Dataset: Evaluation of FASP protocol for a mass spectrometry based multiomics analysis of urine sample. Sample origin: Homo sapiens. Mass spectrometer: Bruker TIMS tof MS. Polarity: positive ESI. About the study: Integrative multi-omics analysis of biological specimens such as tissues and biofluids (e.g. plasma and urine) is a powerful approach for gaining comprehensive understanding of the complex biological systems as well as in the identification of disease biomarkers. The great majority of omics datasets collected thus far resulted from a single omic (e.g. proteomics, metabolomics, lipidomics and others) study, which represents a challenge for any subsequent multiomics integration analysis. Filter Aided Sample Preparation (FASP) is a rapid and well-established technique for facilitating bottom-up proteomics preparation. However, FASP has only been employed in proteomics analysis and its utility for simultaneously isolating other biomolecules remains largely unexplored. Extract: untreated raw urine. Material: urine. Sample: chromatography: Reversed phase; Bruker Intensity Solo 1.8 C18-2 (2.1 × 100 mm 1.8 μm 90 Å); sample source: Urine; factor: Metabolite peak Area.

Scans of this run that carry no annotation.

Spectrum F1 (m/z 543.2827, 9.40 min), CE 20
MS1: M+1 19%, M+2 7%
strong (>30%): 61.039 271.202
medium (5-30%): 145.099 253.192 272.208 289.210 290.214 330.207 348.217 366.229

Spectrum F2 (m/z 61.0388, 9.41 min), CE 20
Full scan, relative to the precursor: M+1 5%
strong (>30%): 44.013
medium (5-30%): 44.762 46.296 50.228 53.206

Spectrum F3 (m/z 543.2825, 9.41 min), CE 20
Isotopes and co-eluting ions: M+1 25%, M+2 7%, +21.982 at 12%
strong (>30%): 61.038 271.202
medium (5-30%): 45.038 108.050 161.094 171.113 253.194 289.212 349.243 429.219

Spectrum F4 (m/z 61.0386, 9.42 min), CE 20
strong (>30%): 40.048 40.944 43.518 44.343 50.413

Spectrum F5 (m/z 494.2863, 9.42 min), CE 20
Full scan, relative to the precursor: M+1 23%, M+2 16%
strong (>30%): 396.320 414.330 494.285
medium (5-30%): 107.049 119.083 147.078 221.001 319.188 397.327 415.335

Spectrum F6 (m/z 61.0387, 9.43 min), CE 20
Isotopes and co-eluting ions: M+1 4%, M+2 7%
strong (>30%): 51.297 52.463 56.224

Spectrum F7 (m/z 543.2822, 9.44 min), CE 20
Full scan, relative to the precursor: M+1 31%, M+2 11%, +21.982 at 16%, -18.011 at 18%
strong (>30%): 61.038 271.201
medium (5-30%): 107.085 141.016 143.085 189.125 213.162 253.190 289.212 447.232

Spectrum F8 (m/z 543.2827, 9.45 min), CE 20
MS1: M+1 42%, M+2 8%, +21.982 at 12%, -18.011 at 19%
strong (>30%): 61.039 271.201
medium (5-30%): 131.083 157.098 211.143 253.192 272.202 289.212 447.234 530.611

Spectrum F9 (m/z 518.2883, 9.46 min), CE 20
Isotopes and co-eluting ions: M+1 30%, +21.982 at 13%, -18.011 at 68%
strong (>30%): 342.256 518.290
medium (5-30%): 76.021 154.049 157.049 171.025 203.090 215.123 291.114 343.147

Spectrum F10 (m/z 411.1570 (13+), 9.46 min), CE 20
strong (>30%): 41.037 57.069 117.069 119.083 121.062 159.113 219.133 235.128 237.145 394.230

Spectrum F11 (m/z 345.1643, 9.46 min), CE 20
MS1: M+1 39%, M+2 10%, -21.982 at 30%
strong (>30%): 61.027 153.067 159.115 161.056 162.061 194.128 211.107 219.106 259.121 345.161

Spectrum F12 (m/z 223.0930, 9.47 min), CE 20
strong (>30%): 43.053 57.069 69.033 77.039 81.066 91.052 105.066 107.082 109.062 111.042

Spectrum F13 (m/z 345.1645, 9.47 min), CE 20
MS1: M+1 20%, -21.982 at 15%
strong (>30%): 41.038 45.033 57.032 126.039 130.048 147.982 150.966 183.027 284.133 345.163

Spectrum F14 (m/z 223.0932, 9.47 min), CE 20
strong (>30%): 61.026 71.046 91.052 121.064 178.119
medium (5-30%): 47.287 49.312 64.778 69.068 72.138

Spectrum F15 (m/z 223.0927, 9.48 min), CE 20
strong (>30%): 41.048 52.939 55.053 67.053 94.027 94.071 121.026 182.088 183.114 193.128

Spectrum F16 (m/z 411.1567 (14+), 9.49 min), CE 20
strong (>30%): 45.033 173.130 237.142
medium (5-30%): 41.039 43.053 47.383 73.027 133.104 235.130 413.169

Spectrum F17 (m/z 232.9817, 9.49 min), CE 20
strong (>30%): 43.017 53.038 60.043 128.059 133.062 133.098 187.111 202.077 205.084 205.154

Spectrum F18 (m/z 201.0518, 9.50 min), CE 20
strong (>30%): 40.969 43.018 43.053 71.086 79.052 91.053 115.052 128.047 137.972 201.051

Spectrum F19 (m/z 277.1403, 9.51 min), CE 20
strong (>30%): 43.017 43.057 55.054 55.934 79.054 81.067 91.053 165.090 206.958 223.107

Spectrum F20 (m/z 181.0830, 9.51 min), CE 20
strong (>30%): 41.037 43.020 53.038 55.053 69.033
medium (5-30%): 40.761 53.745 57.981 62.506 69.645

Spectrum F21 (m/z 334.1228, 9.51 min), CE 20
strong (>30%): 115.053 201.051
medium (5-30%): 43.054 65.037 69.034 125.052 143.047 164.086 171.044 316.111

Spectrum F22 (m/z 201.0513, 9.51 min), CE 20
strong (>30%): 41.038 55.053 55.933 57.069 71.059 75.026 115.053 143.081 145.096 201.055

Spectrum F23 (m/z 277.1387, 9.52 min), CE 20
strong (>30%): 41.037 43.016 81.069 132.079 142.084 158.977 159.078 162.098 189.046 218.125

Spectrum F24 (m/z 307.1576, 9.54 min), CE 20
strong (>30%): 43.053 55.053 109.098 114.126 169.058 176.069 201.105 307.158
medium (5-30%): 71.084 77.036

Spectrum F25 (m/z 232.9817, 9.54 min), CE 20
strong (>30%): 43.017 55.053 57.067 65.040 115.052 121.098 127.049 131.084 164.070 215.086

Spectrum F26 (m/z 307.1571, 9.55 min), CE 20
strong (>30%): 43.017 55.055 69.067 105.068 133.098 141.017 142.075 169.031 197.127 307.159

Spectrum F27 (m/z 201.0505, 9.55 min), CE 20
strong (>30%): 43.017 55.054 56.050 57.033 62.061 65.039 115.051 125.180 201.052
medium (5-30%): 63.023

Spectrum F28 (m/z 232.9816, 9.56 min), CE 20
strong (>30%): 41.038 43.018 115.053 141.067 147.042 147.118 159.113 174.101 187.074 190.092

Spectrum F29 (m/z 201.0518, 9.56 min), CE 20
strong (>30%): 41.038 43.055 46.033 53.038 69.033 91.052 112.037 115.052 157.099 171.035

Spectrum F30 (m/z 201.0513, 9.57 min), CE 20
strong (>30%): 41.039 55.056 57.069 63.021 85.064 115.056 128.060 141.090 155.084 173.095

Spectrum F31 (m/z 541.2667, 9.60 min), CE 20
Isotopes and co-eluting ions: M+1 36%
strong (>30%): 61.039 287.195
medium (5-30%): 251.172 269.183 288.198 305.207 315.228 349.227 364.234 365.259

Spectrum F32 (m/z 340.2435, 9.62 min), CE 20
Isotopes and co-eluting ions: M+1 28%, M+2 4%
strong (>30%): 340.241
medium (5-30%): 57.033 71.085 85.025 95.047 123.082 137.127 146.071 161.130 203.078

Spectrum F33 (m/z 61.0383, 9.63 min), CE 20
strong (>30%): 43.981
medium (5-30%): 43.300 46.563 47.695 52.215 54.671

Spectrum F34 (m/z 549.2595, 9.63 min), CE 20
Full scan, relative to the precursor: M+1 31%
strong (>30%): 549.257
medium (5-30%): 45.033 109.064 177.092 215.028 356.217 371.214 373.228 375.172 376.173

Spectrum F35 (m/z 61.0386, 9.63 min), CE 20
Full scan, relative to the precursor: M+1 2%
strong (>30%): 44.013
medium (5-30%): 48.716 49.244 51.027

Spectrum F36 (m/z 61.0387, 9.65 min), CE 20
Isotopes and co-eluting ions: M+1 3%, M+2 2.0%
strong (>30%): 42.801 42.857 57.467 58.436

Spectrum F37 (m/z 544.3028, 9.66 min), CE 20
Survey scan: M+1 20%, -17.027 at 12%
strong (>30%): 61.039 185.128 297.214 315.225 353.096 371.213
medium (5-30%): 44.013 173.129 197.076 249.070

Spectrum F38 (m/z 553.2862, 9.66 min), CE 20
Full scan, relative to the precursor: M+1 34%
strong (>30%): 135.043 553.287
medium (5-30%): 91.052 119.083 134.023 142.965 157.098 173.056 233.078 376.243

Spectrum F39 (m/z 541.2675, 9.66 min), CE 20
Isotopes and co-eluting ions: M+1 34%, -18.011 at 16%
strong (>30%): 61.039 287.196
medium (5-30%): 121.063 191.103 213.159 229.154 251.177 269.185 288.201 331.221

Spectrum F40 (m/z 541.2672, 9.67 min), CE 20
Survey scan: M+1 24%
strong (>30%): 61.039 287.196
medium (5-30%): 141.015 158.101 269.183 288.200 305.207 306.211 331.222 349.230

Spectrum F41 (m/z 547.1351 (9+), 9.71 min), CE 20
strong (>30%): 55.017 149.021 203.069 231.062 341.094 353.097 371.108 549.259
medium (5-30%): 371.210 550.260

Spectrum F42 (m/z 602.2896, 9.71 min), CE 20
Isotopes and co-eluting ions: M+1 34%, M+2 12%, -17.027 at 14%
strong (>30%): 138.054 204.083
medium (5-30%): 126.052 144.064 149.055 168.060 186.074 224.088 283.236 367.186

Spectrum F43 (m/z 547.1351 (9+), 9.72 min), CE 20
strong (>30%): 135.043 149.021 203.068 204.071 249.072 353.095 371.108 371.215 549.260
medium (5-30%): 316.232

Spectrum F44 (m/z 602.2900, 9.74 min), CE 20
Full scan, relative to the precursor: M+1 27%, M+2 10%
strong (>30%): 204.084
medium (5-30%): 126.053 127.057 138.053 144.063 168.065 186.072 205.084 222.095 283.240

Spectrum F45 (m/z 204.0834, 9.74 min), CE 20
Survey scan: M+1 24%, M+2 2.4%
strong (>30%): 44.056 70.959 105.067 106.071 117.068 129.067
medium (5-30%): 116.971 125.002

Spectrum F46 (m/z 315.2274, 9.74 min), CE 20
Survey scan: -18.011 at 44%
strong (>30%): 55.017 55.054 60.079 143.084 157.096 183.086 226.165 241.195 255.108 315.226

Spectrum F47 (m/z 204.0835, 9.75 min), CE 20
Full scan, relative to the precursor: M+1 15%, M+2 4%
strong (>30%): 44.020 53.038 69.067 115.127 117.069 131.085 161.058
medium (5-30%): 70.907 91.050 129.067

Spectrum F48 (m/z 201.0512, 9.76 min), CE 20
strong (>30%): 43.018 43.053 55.054 114.126
medium (5-30%): 43.041 44.048 53.001 105.031 129.062 143.048

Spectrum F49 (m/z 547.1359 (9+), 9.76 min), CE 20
strong (>30%): 135.042 149.021 157.063 203.066 231.061 335.087 353.096 354.100 371.109 549.258

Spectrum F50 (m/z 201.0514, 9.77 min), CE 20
strong (>30%): 41.038 43.018 55.053 114.126 115.053
medium (5-30%): 43.053 44.049 57.069 105.069 143.047

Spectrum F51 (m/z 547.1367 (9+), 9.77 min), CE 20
strong (>30%): 135.043 149.021 173.055 201.053 203.067 282.050 353.094 371.109 371.214 549.260

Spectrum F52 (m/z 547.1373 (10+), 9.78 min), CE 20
strong (>30%): 135.042 149.022 187.073 231.062 232.064 353.098 371.108 372.109 549.255
medium (5-30%): 373.224

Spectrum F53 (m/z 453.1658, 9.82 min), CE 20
strong (>30%): 147.115 277.137 277.173
medium (5-30%): 40.960 69.068 109.097 142.071 177.122 259.127 276.191

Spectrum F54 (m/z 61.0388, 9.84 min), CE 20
strong (>30%): 41.259 41.842 56.741 57.350

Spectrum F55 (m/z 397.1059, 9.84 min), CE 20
strong (>30%): 57.069 143.048 161.057
medium (5-30%): 43.054 95.009 123.040 173.057 191.070 205.082 223.168

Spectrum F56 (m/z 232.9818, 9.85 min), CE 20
strong (>30%): 43.017 93.070
medium (5-30%): 41.038 69.069 105.073 146.056 156.053 162.090 165.128 200.081

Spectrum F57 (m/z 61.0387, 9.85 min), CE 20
strong (>30%): 40.090 44.452 47.599 49.881 51.942

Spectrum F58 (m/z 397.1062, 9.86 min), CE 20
strong (>30%): 45.032 55.053 85.026 109.098 115.051 123.041 161.058 165.087 223.165
medium (5-30%): 185.058

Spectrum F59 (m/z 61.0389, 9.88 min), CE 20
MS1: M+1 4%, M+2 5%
strong (>30%): 55.389

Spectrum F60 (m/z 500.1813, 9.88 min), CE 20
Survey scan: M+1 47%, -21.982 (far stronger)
strong (>30%): 324.153
medium (5-30%): 42.044 61.038 67.052 149.019 237.086 323.126 333.144 409.700 500.181

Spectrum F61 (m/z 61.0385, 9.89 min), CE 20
strong (>30%): 41.323 43.286

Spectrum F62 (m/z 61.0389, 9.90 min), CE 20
strong (>30%): 43.986
medium (5-30%): 52.894

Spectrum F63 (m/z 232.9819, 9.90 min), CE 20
strong (>30%): 45.032 53.037 103.039 119.085 128.062 135.117 161.130 173.033 173.054 185.057

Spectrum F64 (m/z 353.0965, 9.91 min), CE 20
strong (>30%): 45.033 85.028 135.040 185.057
medium (5-30%): 53.039 137.021 148.044 275.064 278.056 305.071

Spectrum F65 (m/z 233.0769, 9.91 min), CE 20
strong (>30%): 41.038 45.034 53.038 57.032 59.048 105.072 115.053 134.101 163.109 173.057

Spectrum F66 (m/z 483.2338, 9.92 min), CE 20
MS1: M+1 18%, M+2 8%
strong (>30%): 306.201
medium (5-30%): 112.075 123.043 307.182 307.204 308.204 309.202
weak (<5%): 187.141 306.179

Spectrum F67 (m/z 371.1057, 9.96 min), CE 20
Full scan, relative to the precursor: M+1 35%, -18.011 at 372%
strong (>30%): 53.038 57.066 62.058 65.037 81.069 128.058 131.045 280.095 305.078 352.243

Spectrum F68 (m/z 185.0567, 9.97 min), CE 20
strong (>30%): 53.038 86.095 126.090 155.046 185.055
medium (5-30%): 41.172 43.062 44.017 52.242 52.571

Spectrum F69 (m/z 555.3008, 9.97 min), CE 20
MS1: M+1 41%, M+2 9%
strong (>30%): 555.301
medium (5-30%): 67.051 75.025 109.064 160.040 163.020 216.119 329.182 333.203 473.371

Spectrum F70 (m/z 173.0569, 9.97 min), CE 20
strong (>30%): 53.037 65.037 115.053 136.546 143.046 144.049 173.054
medium (5-30%): 41.698 59.103 60.235

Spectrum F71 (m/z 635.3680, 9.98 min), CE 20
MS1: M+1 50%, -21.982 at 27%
strong (>30%): 329.178
medium (5-30%): 330.182

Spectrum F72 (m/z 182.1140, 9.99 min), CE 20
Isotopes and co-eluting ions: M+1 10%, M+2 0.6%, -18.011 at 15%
strong (>30%): 53.036 165.021 182.113
medium (5-30%): 70.981 85.886 107.111 150.139

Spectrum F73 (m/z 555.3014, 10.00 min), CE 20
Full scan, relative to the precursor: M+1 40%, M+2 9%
strong (>30%): 555.302
medium (5-30%): 43.053 85.026 92.056 93.066 107.090 130.049 138.098 333.200 360.211

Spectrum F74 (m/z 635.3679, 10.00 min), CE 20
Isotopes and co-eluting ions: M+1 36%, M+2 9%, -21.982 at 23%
strong (>30%): 329.178
medium (5-30%): 330.182

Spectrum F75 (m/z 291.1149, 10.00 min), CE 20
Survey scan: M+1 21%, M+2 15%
strong (>30%): 115.052 201.051
medium (5-30%): 53.038 62.058 116.055 143.047 171.041 173.056 291.115
weak (<5%): 202.054

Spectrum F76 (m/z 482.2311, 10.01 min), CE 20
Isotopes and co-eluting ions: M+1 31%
strong (>30%): 306.201
medium (5-30%): 307.205 482.230
weak (<5%): 308.206

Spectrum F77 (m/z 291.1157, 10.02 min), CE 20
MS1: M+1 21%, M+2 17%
strong (>30%): 115.051 201.051 291.116
medium (5-30%): 77.038 116.055 135.042 143.048 150.089 171.041 202.055

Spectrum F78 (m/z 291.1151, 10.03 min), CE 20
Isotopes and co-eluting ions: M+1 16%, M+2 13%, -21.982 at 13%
strong (>30%): 115.052 201.050 291.117
medium (5-30%): 45.035 53.037 73.028 115.065 131.079 159.041 202.054

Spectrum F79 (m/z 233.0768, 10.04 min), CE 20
strong (>30%): 43.054 67.054 91.052 95.084 102.043 105.068 115.052 127.053 143.047 215.102

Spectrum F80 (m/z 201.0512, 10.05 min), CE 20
strong (>30%): 41.039 54.947 55.016 55.054 69.033 138.035 173.116
medium (5-30%): 63.032 97.332 115.053

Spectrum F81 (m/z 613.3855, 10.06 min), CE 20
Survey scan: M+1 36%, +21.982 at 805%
strong (>30%): 182.114 307.196
medium (5-30%): 122.093 180.099 181.105 183.117 247.175 305.180 306.181 308.201

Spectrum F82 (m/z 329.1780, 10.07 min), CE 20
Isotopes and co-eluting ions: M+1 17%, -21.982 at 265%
strong (>30%): 329.178
weak (<5%): 45.033 46.064 85.027 129.068 136.025 148.072 149.062 209.114 293.148

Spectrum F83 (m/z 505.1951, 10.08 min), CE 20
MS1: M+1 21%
strong (>30%): 169.062 328.182 329.170 505.199
medium (5-30%): 135.089 196.128 227.068 274.269 330.159 487.257

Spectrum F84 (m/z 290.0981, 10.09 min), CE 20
strong (>30%): 115.052 201.052
medium (5-30%): 116.052 117.067 143.049 159.041 163.074 175.073 175.145 202.055

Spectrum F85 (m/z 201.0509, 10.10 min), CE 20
strong (>30%): 41.038 55.017 55.051 68.941
medium (5-30%): 53.000 81.067 130.999 149.968

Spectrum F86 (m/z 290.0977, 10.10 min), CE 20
strong (>30%): 115.052 201.052
medium (5-30%): 43.017 67.055 71.085 143.048 156.074 173.057 174.101 202.054

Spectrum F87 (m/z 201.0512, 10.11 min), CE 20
strong (>30%): 55.016 55.053 72.936 81.070 91.052 115.050 116.056 143.051
medium (5-30%): 91.495 99.395

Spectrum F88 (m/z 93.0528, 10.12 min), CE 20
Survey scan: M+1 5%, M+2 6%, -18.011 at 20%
strong (>30%): 51.021
medium (5-30%): 66.069 80.889 83.102

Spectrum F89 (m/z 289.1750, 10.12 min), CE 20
strong (>30%): 115.052 143.046 151.074 173.057 201.053
medium (5-30%): 41.037 43.018 57.071 177.088 202.055

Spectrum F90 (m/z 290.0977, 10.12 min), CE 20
strong (>30%): 115.052 201.052
medium (5-30%): 57.056 116.053 123.043 131.080 143.049 173.059 193.122 202.057

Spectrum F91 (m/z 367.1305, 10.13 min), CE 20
strong (>30%): 55.014 55.053 85.025 89.055 149.095 157.070 221.163 225.110 234.138 297.068

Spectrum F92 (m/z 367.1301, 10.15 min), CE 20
strong (>30%): 61.039 67.053 68.057 128.059 143.085 147.077 152.060 184.073 191.144 199.018

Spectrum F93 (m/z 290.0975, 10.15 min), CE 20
strong (>30%): 115.052 201.051
medium (5-30%): 55.053 69.069 81.068 116.054 135.079 143.047 171.041 202.054

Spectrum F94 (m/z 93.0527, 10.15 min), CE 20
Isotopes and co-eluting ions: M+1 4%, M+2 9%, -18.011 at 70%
strong (>30%): 45.033
medium (5-30%): 42.234 48.541 54.597 59.855 77.225 77.923 78.769 79.485 86.318

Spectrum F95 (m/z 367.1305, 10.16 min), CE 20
strong (>30%): 43.017 57.039 57.069 67.054 157.046 174.017 199.020 268.148 323.210
medium (5-30%): 41.038

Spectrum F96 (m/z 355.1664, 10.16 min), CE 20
strong (>30%): 41.039 45.032 62.042 67.053 73.028 145.098 157.007 199.021 224.078 355.164

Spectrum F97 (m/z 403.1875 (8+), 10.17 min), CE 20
strong (>30%): 227.157 228.163 403.187
medium (5-30%): 43.017 43.053 55.054 61.043 200.013 344.234 385.304

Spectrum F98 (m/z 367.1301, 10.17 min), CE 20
strong (>30%): 55.054 73.089 191.106 199.018 256.036 268.144
medium (5-30%): 45.033 55.018 195.175 321.030

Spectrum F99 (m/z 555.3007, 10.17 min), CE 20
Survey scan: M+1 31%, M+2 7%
strong (>30%): 555.300
medium (5-30%): 130.084 333.200
weak (<5%): 119.082 129.069 133.062 144.101 147.116 189.162 274.103

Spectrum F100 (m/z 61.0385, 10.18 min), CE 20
strong (>30%): 55.090
